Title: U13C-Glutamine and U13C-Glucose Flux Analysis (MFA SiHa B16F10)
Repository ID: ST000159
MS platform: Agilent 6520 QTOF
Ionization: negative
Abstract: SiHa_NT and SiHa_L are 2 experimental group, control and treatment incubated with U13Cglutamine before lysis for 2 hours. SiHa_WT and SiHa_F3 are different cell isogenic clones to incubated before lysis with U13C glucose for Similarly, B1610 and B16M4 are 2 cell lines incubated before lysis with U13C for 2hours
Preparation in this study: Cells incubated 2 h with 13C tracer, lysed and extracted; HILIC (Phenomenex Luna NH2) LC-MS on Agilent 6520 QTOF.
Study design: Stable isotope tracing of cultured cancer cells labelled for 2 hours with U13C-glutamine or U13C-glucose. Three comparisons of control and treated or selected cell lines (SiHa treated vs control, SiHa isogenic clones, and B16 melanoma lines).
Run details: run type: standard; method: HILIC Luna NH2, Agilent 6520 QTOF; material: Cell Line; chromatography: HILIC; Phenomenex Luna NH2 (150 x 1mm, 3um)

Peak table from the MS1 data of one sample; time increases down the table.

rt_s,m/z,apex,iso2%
1866,463.321,1.0e3,-
1866,121.029,7.6e2,-
1867,477.838,8.4e2,-
1867,311.906,7.3e2,-
1868,249.029,1.3e3,-
1869,120.037,1.4e3,-
1869,276.098,7.2e2,-
1870,267.148,1.1e3,-
1870,329.091,9.1e2,-
1870,254.903,7.3e2,-
1870,261.061,7.2e2,-
1871,326.031,1.3e3,-
1871,272.098,7.6e2,-
1871,388.813,7.5e2,-
1872,364.887,1.1e3,-
1872,361.189,9.2e2,-
1872,691.976,7.6e2,-
1873,479.304,8.4e2,-
1873,263.104,8.3e2,-
1873,261.126,7.5e2,-
1874,455.830,8.1e2,-
1875,407.158,9.2e2,-
1875,290.063,8.9e2,-
1875,353.138,7.4e2,-
1876,436.972,1.4e3,-
1876,578.815,8.8e2,-
1877,152.930,8.0e2,-
1878,325.028,1.4e3,-
1878,264.006,1.0e3,-
1878,335.038,9.5e2,-
1879,253.019,1.7e3,-
1879,285.047,1.6e3,-
1879,137.935,7.5e2,-
1880,195.034,1.1e3,-
1881,291.102,1.1e3,-
1885,600.235,9.3e2,-
1886,415.873,7.5e2,-
1888,330.985,7.9e2,-
1889,334.143,9.9e2,-
1889,277.118,8.1e2,-
